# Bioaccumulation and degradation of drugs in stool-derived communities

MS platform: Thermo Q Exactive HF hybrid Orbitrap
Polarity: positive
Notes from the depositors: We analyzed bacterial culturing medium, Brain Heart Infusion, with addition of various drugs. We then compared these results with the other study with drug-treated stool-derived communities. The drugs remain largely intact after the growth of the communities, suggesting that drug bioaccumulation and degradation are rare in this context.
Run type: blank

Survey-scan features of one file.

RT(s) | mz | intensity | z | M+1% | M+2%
175 | 193.9301 | 1.5e5 | - | - | -
175 | 132.0962 | 1.2e5 | - | - | -
175 | 268.1040 | 9.4e4 | - | - | -
175 | 360.8838 | 8.3e4 | - | - | -
175 | 211.9406 | 7.0e4 | - | - | -
175 | 197.1675 | 6.9e4 | - | - | -
175 | 174.1276 | 6.0e4 | - | - | -
175 | 97.0651 | 4.9e4 | - | - | -
175 | 250.8804 | 4.9e4 | - | - | -
175 | 192.0867 | 4.9e4 | - | - | -
175 | 152.0706 | 4.6e4 | - | - | -
175 | 198.1337 | 3.6e4 | - | - | -
175 | 126.0915 | 3.2e4 | - | - | -
175 | 271.2268 | 3.0e4 | - | - | -
175 | 195.4021 | 2.7e4 | - | - | -
176 | 291.9069 | 4.4e5 | - | - | -
176 | 262.9070 | 2.7e5 | - | - | -
176 | 348.8572 | 1.9e5 | - | - | -
176 | 163.1297 | 1.3e5 | - | - | -
176 | 392.8212 | 1.2e5 | - | - | -
176 | 233.1244 | 1.1e5 | - | - | -
176 | 389.8838 | 1.1e5 | - | - | -
176 | 178.0711 | 1.1e5 | - | - | -
176 | 295.0781 | 9.8e4 | - | - | -
176 | 174.0874 | 9.1e4 | - | - | -
176 | 293.9073 | 8.1e4 | - | - | -
176 | 215.0163 | 7.7e4 | - | - | -
176 | 382.8656 | 5.3e4 | - | - | -
176 | 242.9827 | 4.9e4 | - | - | -
176 | 158.9221 | 4.8e4 | - | - | -
176 | 334.9342 | 4.7e4 | - | - | -
176 | 338.3418 | 4.3e4 | - | - | -
176 | 163.1712 | 3.7e4 | - | - | -
176 | 167.1009 | 3.4e4 | - | - | -
176 | 214.1014 | 2.6e5 | - | - | -
176 | 197.1010 | 1.3e5 | - | - | -
176 | 214.0706 | 1.2e5 | - | - | -
176 | 178.0587 | 8.5e4 | - | - | -
176 | 226.0823 | 7.9e4 | - | - | -
176 | 238.9276 | 7.9e4 | - | - | -
176 | 364.0653 | 7.5e4 | - | - | -
176 | 272.8627 | 7.5e4 | - | - | -
176 | 80.0211 | 5.4e4 | - | - | -
176 | 118.0683 | 4.7e4 | - | - | -
176 | 413.8667 | 3.9e4 | - | - | -
176 | 141.0035 | 3.3e4 | - | - | -
176 | 169.0943 | 1.5e5 | - | - | -
176 | 318.1297 | 4.4e4 | - | - | -
176 | 158.0966 | 4.0e4 | - | - | -
177 | 204.1449 | 9.7e5 | - | - | -
177 | 302.1217 | 4.4e5 | - | - | -
177 | 203.1388 | 1.9e5 | - | - | -
177 | 324.1035 | 1.3e5 | - | - | -
177 | 422.0808 | 8.4e4 | - | - | -
177 | 60.0814 | 4.4e4 | - | - | -
177 | 107.0706 | 8.0e5 | - | - | -
177 | 180.1503 | 7.9e5 | - | - | -
177 | 86.0605 | 6.5e5 | - | - | -
177 | 137.1415 | 3.6e5 | - | - | -
177 | 165.1364 | 3.1e5 | - | - | -
177 | 182.8536 | 2.2e5 | - | - | -
177 | 181.4760 | 2.0e5 | - | - | -
177 | 176.1159 | 1.6e5 | - | - | -
177 | 214.0738 | 1.1e5 | - | - | -
177 | 117.0912 | 6.6e4 | - | - | -
178 | 395.0805 | 1.5e5 | - | - | -
178 | 275.1220 | 1.4e5 | - | - | -
178 | 77.1098 | 1.3e5 | - | - | -
178 | 405.0361 | 1.2e5 | - | - | -
178 | 60.0576 | 7.9e4 | - | - | -
178 | 196.2214 | 7.7e4 | - | - | -
178 | 84.0812 | 7.0e5 | - | - | -
178 | 90.1188 | 6.6e5 | - | - | -
178 | 137.1525 | 6.5e5 | - | - | -
178 | 137.1303 | 4.9e5 | - | - | -
178 | 156.1603 | 4.2e5 | - | - | -
178 | 309.3191 | 3.9e5 | - | - | -
178 | 199.1268 | 3.7e5 | - | - | -
178 | 255.0879 | 3.4e5 | - | - | -
178 | 307.0592 | 2.7e5 | - | - | -
178 | 297.1037 | 2.4e5 | - | - | -
178 | 363.2380 | 2.3e5 | - | - | -
178 | 390.7042 | 1.6e5 | - | - | -
178 | 461.2150 | 1.3e5 | - | - | -
178 | 122.1084 | 1.3e5 | - | - | -
178 | 227.1139 | 1.0e5 | - | - | -
178 | 212.1029 | 8.8e4 | - | - | -
179 | 123.1147 | 8.4e5 | - | - | -
179 | 133.0971 | 5.3e5 | - | - | -
179 | 246.1560 | 5.1e5 | - | - | -
179 | 257.2336 | 2.6e5 | - | - | -
179 | 257.0882 | 2.5e5 | - | - | -
179 | 365.2381 | 1.8e5 | - | - | -
179 | 139.1350 | 1.8e5 | - | - | -
179 | 129.1024 | 1.7e5 | - | - | -
179 | 248.1606 | 1.6e5 | - | - | -
179 | 277.0696 | 1.3e5 | - | - | -
179 | 214.1089 | 1.1e5 | - | - | -
179 | 259.0840 | 9.9e4 | - | - | -
179 | 213.0982 | 9.3e4 | - | - | -
179 | 129.1205 | 9.3e4 | - | - | -
179 | 132.1306 | 7.5e4 | - | - | -
179 | 213.1236 | 4.8e4 | - | - | -
179 | 213.2075 | 3.1e5 | - | - | -
179 | 218.1491 | 3.1e5 | - | - | -
179 | 337.1717 | 2.1e5 | - | - | -
179 | 232.1405 | 2.0e5 | - | - | -
179 | 309.0597 | 1.7e5 | - | - | -
179 | 641.8213 | 1.3e5 | - | - | -
179 | 120.6073 | 1.2e5 | - | - | -
179 | 279.0702 | 1.2e5 | - | - | -
179 | 331.0417 | 9.8e4 | - | - | -
179 | 188.9786 | 9.0e4 | - | - | -
179 | 104.1073 | 4.7e4 | - | - | -
179 | 576.3018 | 5.1e5 | 2 | 56 | -
179 | 304.1615 | 2.0e5 | - | - | -
179 | 141.9834 | 1.9e5 | - | - | -
179 | 276.1666 | 1.3e5 | - | - | -
179 | 284.1354 | 9.5e4 | - | - | -
179 | 134.0449 | 4.8e4 | - | - | -
180 | 186.9810 | 6.2e5 | - | - | -
180 | 236.9570 | 3.2e5 | - | - | -
180 | 140.9959 | 3.1e5 | - | - | -
180 | 143.9590 | 2.1e5 | - | - | -
180 | 243.1090 | 1.5e5 | - | - | -
180 | 238.9522 | 1.2e5 | - | - | -
180 | 161.9696 | 1.1e5 | - | - | -
180 | 142.9913 | 1.1e5 | - | - | -
180 | 263.9179 | 8.1e4 | - | - | -
180 | 141.0660 | 4.2e4 | - | - | -
180 | 139.9879 | 5.0e5 | - | - | -
180 | 77.0395 | 1.7e5 | - | - | -
180 | 226.0121 | 9.1e4 | - | - | -
180 | 208.6527 | 8.5e4 | - | - | -
180 | 145.9546 | 7.0e4 | - | - | -
180 | 201.9759 | 5.9e4 | - | - | -
180 | 238.9074 | 5.8e4 | - | - | -
180 | 330.9161 | 5.8e4 | - | - | -
180 | 354.9322 | 4.3e4 | - | - | -
181 | 507.2660 | 3.6e5 | 2 | 63 | -
181 | 60.0643 | 2.0e5 | - | - | -
181 | 276.1555 | 1.7e5 | - | - | -
181 | 214.1483 | 1.7e5 | - | - | -
181 | 204.1342 | 1.5e5 | - | - | -
181 | 214.1054 | 1.4e5 | - | - | -
181 | 214.0705 | 1.3e5 | - | - | -
181 | 196.1586 | 1.2e5 | - | - | -
181 | 160.9856 | 7.9e4 | - | - | -
181 | 132.0924 | 6.0e4 | - | - | -
181 | 338.8474 | 5.5e4 | - | - | -
181 | 139.0503 | 5.0e4 | - | - | -
181 | 132.1099 | 4.9e4 | - | - | -
181 | 227.2232 | 4.5e4 | - | - | -
181 | 125.9724 | 4.3e4 | - | - | -
181 | 198.2360 | 4.0e4 | - | - | -
181 | 333.1772 | 1.0e5 | - | - | -
181 | 277.1394 | 7.2e4 | - | - | -
181 | 306.8932 | 7.0e4 | - | - | -
181 | 205.1183 | 6.0e4 | - | - | -
181 | 95.0859 | 4.8e4 | - | - | -
181 | 313.8891 | 4.3e4 | - | - | -
181 | 114.1280 | 4.0e4 | - | - | -
181 | 492.8168 | 4.0e4 | - | - | -
182 | 234.1447 | 1.3e5 | - | - | -
182 | 98.5944 | 1.2e5 | - | - | -
182 | 303.1777 | 1.2e5 | - | - | -
182 | 262.1513 | 1.0e5 | - | - | -
182 | 275.1715 | 7.4e4 | - | - | -
182 | 268.1041 | 7.2e4 | - | - | -
182 | 327.6823 | 7.0e4 | - | - | -
182 | 397.2558 | 7.0e4 | - | - | -
182 | 291.9070 | 5.8e4 | - | - | -
182 | 60.0577 | 5.7e4 | - | - | -
182 | 240.9025 | 4.8e4 | - | - | -
182 | 174.0551 | 4.6e4 | - | - | -
182 | 174.9569 | 4.6e4 | - | - | -
182 | 236.9388 | 4.4e4 | - | - | -
182 | 271.1038 | 4.3e4 | - | - | -
182 | 132.0961 | 1.2e5 | - | - | -
182 | 196.1613 | 1.1e5 | - | - | -
182 | 290.1459 | 1.1e5 | - | - | -
182 | 591.2932 | 6.8e4 | - | - | -
182 | 517.3342 | 6.6e4 | - | - | -
182 | 262.9070 | 5.7e4 | - | - | -
182 | 107.1076 | 5.3e4 | - | - | -
182 | 60.0814 | 4.9e4 | - | - | -
182 | 195.1130 | 4.2e4 | - | - | -
182 | 155.1067 | 4.2e4 | - | - | -
182 | 140.0707 | 3.6e4 | - | - | -
182 | 211.9406 | 3.4e4 | - | - | -
182 | 276.8969 | 2.7e4 | - | - | -
182 | 309.1657 | 1.6e5 | - | - | -
182 | 259.1710 | 1.2e5 | - | - | -
182 | 261.1559 | 1.1e5 | - | - | -
182 | 193.9302 | 1.0e5 | - | - | -
182 | 262.1399 | 1.0e5 | - | - | -
182 | 218.1865 | 8.8e4 | - | - | -
182 | 223.0749 | 8.6e4 | - | - | -
182 | 404.2139 | 6.2e4 | - | - | -
182 | 289.1620 | 5.3e4 | - | - | -
182 | 174.0874 | 4.8e4 | - | - | -
182 | 220.8912 | 4.5e4 | - | - | -
182 | 145.1223 | 3.7e4 | - | - | -
183 | 112.1124 | 1.4e5 | - | - | -
183 | 349.1718 | 7.4e4 | - | - | -
183 | 172.0969 | 5.3e4 | - | - | -
183 | 201.6449 | 4.8e4 | - | - | -
183 | 212.1032 | 4.3e4 | - | - | -
183 | 404.2273 | 4.2e4 | - | - | -
183 | 129.1388 | 3.0e5 | - | - | -
183 | 196.1594 | 1.3e5 | - | - | -
183 | 105.0743 | 5.7e4 | - | - | -
184 | 214.1089 | 1.3e5 | - | - | -
184 | 259.6274 | 8.6e4 | - | - | -
184 | 491.7878 | 8.5e4 | - | - | -
184 | 312.1779 | 8.5e4 | - | - | -
184 | 147.1624 | 5.9e4 | - | - | -
184 | 173.1286 | 4.3e4 | - | - | -
184 | 82.0656 | 3.6e4 | - | - | -
184 | 150.0267 | 3.6e4 | - | - | -
184 | 61.0402 | 4.1e5 | - | - | -
184 | 214.0300 | 1.6e5 | - | - | -
184 | 156.5926 | 8.6e4 | - | - | -
184 | 130.1592 | 5.4e4 | - | - | -
184 | 293.1358 | 5.4e4 | - | - | -
184 | 316.1876 | 5.4e5 | 2 | 33 | -
184 | 226.0823 | 7.8e4 | - | - | -
184 | 380.2172 | 7.7e4 | 2 | 65 | -
184 | 134.0602 | 4.1e4 | - | - | -
184 | 238.1652 | 3.6e4 | - | - | -
184 | 123.1000 | 3.0e4 | - | - | -
184 | 252.1887 | 2.7e4 | - | - | -
185 | 284.1719 | 7.1e5 | 1 | 16 | -
185 | 142.9386 | 1.9e5 | - | - | -
185 | 313.8794 | 6.0e4 | - | - | -
185 | 187.6292 | 5.7e4 | - | - | -
185 | 209.0922 | 5.2e4 | - | - | -
185 | 60.0577 | 4.7e4 | - | - | -
185 | 232.1137 | 4.5e4 | - | - | -
185 | 433.3312 | 4.3e4 | - | - | -
185 | 234.9473 | 2.1e5 | - | - | -
185 | 485.9729 | 7.0e4 | - | - | -
185 | 169.0460 | 6.5e4 | - | - | -
185 | 142.5897 | 5.3e4 | - | - | -
185 | 165.1133 | 3.9e4 | - | - | -
185 | 133.1084 | 2.7e4 | - | - | -
186 | 303.2142 | 2.9e5 | - | - | -
186 | 166.1138 | 1.5e5 | - | - | -
186 | 322.1749 | 8.6e4 | - | - | -
186 | 152.1106 | 7.4e4 | - | - | -
186 | 340.7199 | 5.5e4 | - | - | -
186 | 251.1278 | 4.3e4 | - | - | -
186 | 412.2303 | 4.1e4 | - | - | -
186 | 211.1077 | 3.5e4 | - | - | -
186 | 169.0609 | 3.4e4 | - | - | -
186 | 275.2079 | 3.0e5 | 1 | 18 | -
186 | 266.6585 | 8.6e4 | - | - | -
186 | 216.6321 | 5.5e4 | - | - | -
186 | 228.0688 | 4.6e4 | - | - | -
186 | 213.1236 | 4.4e4 | - | - | -
186 | 214.1179 | 4.1e4 | - | - | -
186 | 171.1380 | 3.5e4 | - | - | -
186 | 236.1130 | 3.4e4 | - | - | -
187 | 151.0354 | 4.6e5 | 1 | 14 | 16
187 | 160.1810 | 6.7e4 | - | - | -
187 | 181.1337 | 4.4e4 | - | - | -
187 | 132.5285 | 3.2e4 | - | - | -
187 | 86.0605 | 8.1e5 | - | - | -
187 | 110.0090 | 1.0e5 | - | - | -
187 | 98.9846 | 7.7e4 | - | - | -
187 | 220.6404 | 6.7e4 | - | - | -
187 | 308.2183 | 6.7e4 | - | - | -
187 | 314.8498 | 6.6e4 | - | - | -
187 | 254.2230 | 3.9e4 | - | - | -
187 | 123.0918 | 3.1e4 | - | - | -
187 | 60.0450 | 9.1e5 | - | - | -
187 | 287.8889 | 1.7e5 | - | - | -
187 | 339.8605 | 5.4e4 | - | - | -
187 | 152.0708 | 4.9e4 | - | - | -
187 | 174.1278 | 4.4e4 | - | - | -
187 | 98.0968 | 4.2e4 | - | - | -
187 | 309.2274 | 3.7e4 | - | - | -
187 | 134.1089 | 3.7e4 | - | - | -
187 | 181.1224 | 3.5e4 | - | - | -
188 | 100.0763 | 9.2e5 | - | - | -
188 | 357.6936 | 8.1e4 | - | - | -
188 | 444.2642 | 8.0e4 | - | - | -
188 | 211.9405 | 6.9e4 | - | - | -
188 | 196.1546 | 6.8e4 | - | - | -
188 | 296.9656 | 5.7e4 | - | - | -
188 | 291.9072 | 5.0e4 | - | - | -
188 | 73.0653 | 4.9e4 | - | - | -
188 | 255.9390 | 4.3e4 | - | - | -
188 | 227.1390 | 3.5e4 | - | - | -
188 | 190.1227 | 3.5e4 | - | - | -
188 | 380.2352 | 3.2e5 | 2 | 39 | -
188 | 214.0704 | 1.5e5 | - | - | -
188 | 431.6189 | 5.7e4 | - | - | -
188 | 137.1074 | 4.8e4 | - | - | -
188 | 125.1075 | 4.8e4 | - | - | -
188 | 183.1017 | 4.1e4 | - | - | -
188 | 107.0495 | 3.8e4 | - | - | -
189 | 426.2230 | 8.5e5 | 2 | 37 | -
189 | 284.4844 | 2.3e5 | 3 | 65 | -
189 | 77.0395 | 2.2e5 | - | - | -
189 | 128.0195 | 9.6e4 | - | - | -
189 | 213.1600 | 5.4e4 | - | - | -
189 | 299.9128 | 5.0e4 | - | - | -
189 | 236.9069 | 4.9e4 | - | - | -
189 | 260.8054 | 4.2e5 | 3 | 42 | -
189 | 417.6643 | 1.0e5 | - | - | -
189 | 261.9175 | 9.8e4 | - | - | -
189 | 201.9912 | 5.8e4 | - | - | -
189 | 475.2650 | 5.7e4 | 3 | 86 | -
189 | 302.9158 | 4.9e4 | - | - | -
189 | 712.3932 | 4.8e4 | - | - | -
189 | 221.1537 | 3.8e4 | - | - | -
189 | 95.0495 | 4.9e5 | - | - | -
189 | 214.1017 | 3.3e5 | - | - | -
189 | 97.9691 | 1.7e5 | - | - | -
189 | 119.0859 | 5.6e4 | - | - | -
189 | 197.1674 | 5.5e4 | - | - | -
189 | 188.1282 | 5.4e4 | - | - | -
189 | 160.0970 | 4.4e4 | - | - | -
189 | 111.9686 | 4.4e4 | - | - | -
189 | 142.9591 | 4.3e4 | - | - | -
189 | 217.0979 | 4.0e4 | - | - | -
190 | 171.0765 | 6.1e4 | - | - | -
190 | 148.0969 | 5.9e4 | - | - | -
190 | 401.6954 | 4.8e4 | - | - | -
190 | 145.1225 | 4.0e4 | - | - | -
190 | 110.0716 | 3.9e4 | - | - | -
190 | 86.0605 | 9.0e5 | - | - | -
190 | 214.0705 | 1.6e5 | - | - | -
190 | 132.0967 | 1.2e5 | - | - | -
190 | 196.1612 | 1.1e5 | - | - | -
190 | 282.9106 | 5.7e4 | - | - | -
190 | 228.2323 | 5.6e4 | - | - | -
190 | 118.1101 | 4.9e4 | - | - | -
190 | 119.0835 | 4.8e4 | - | - | -
190 | 139.0502 | 4.5e4 | - | - | -
190 | 157.9739 | 4.5e4 | - | - | -
190 | 204.1232 | 4.4e4 | - | - | -
190 | 185.0966 | 3.5e4 | - | - | -
191 | 214.1454 | 2.1e5 | - | - | -
191 | 142.9621 | 6.7e4 | - | - | -
191 | 196.1842 | 5.6e4 | - | - | -
191 | 336.9230 | 4.7e4 | - | - | -
191 | 163.0865 | 4.7e4 | - | - | -
191 | 404.8169 | 4.4e4 | - | - | -
191 | 165.1023 | 4.1e4 | - | - | -
191 | 85.0764 | 3.0e4 | - | - | -
191 | 132.0922 | 6.0e4 | - | - | -
191 | 104.0532 | 4.5e4 | - | - | -
191 | 135.0554 | 3.2e4 | - | - | -
191 | 174.0875 | 3.1e4 | - | - | -
192 | 76.0762 | 4.9e4 | - | - | -
192 | 75.0558 | 3.6e4 | - | - | -
192 | 168.9195 | 6.0e4 | - | - | -
192 | 209.0922 | 5.9e4 | - | - | -
192 | 536.1652 | 5.4e4 | - | - | -
192 | 191.0816 | 4.4e4 | - | - | -
192 | 177.1485 | 5.4e4 | - | - | -
192 | 512.8227 | 5.4e4 | - | - | -
192 | 89.1158 | 4.0e4 | - | - | -
193 | 214.0295 | 1.5e5 | - | - | -
193 | 165.1371 | 4.7e4 | - | - | -
193 | 118.0687 | 4.6e4 | - | - | -
193 | 272.0078 | 4.0e4 | - | - | -
193 | 259.1475 | 3.6e4 | - | - | -
193 | 142.0500 | 3.5e4 | - | - | -
193 | 145.1223 | 4.9e4 | - | - | -
193 | 135.0805 | 4.3e4 | - | - | -
193 | 142.9590 | 4.0e4 | - | - | -
193 | 252.1808 | 3.8e4 | - | - | -
193 | 154.0864 | 3.3e4 | - | - | -
194 | 231.1093 | 4.9e4 | - | - | -
194 | 161.9695 | 3.5e4 | - | - | -
194 | 107.0494 | 3.4e4 | - | - | -
194 | 159.0847 | 2.7e4 | - | - | -
194 | 214.1053 | 1.7e5 | - | - | -
194 | 142.9966 | 6.4e4 | - | - | -
194 | 323.8878 | 4.8e4 | - | - | -
194 | 120.0908 | 4.7e4 | - | - | -
194 | 255.1339 | 4.5e4 | - | - | -
194 | 146.1176 | 3.8e4 | - | - | -
194 | 179.1432 | 3.2e4 | - | - | -
194 | 105.0743 | 5.8e4 | - | - | -
194 | 196.1559 | 4.6e4 | - | - | -
195 | 203.2231 | 3.5e5 | - | - | -
195 | 77.0395 | 2.5e5 | - | - | -
195 | 271.9166 | 2.5e5 | - | - | -
195 | 196.1591 | 1.2e5 | - | - | -
195 | 128.9509 | 1.1e5 | - | - | -
195 | 298.8775 | 9.8e4 | - | - | -
195 | 124.0971 | 7.0e4 | - | - | -
195 | 145.9545 | 3.7e4 | - | - | -
195 | 132.1052 | 2.5e5 | - | - | -
195 | 312.9431 | 1.2e5 | - | - | -
195 | 220.9345 | 8.6e4 | - | - | -
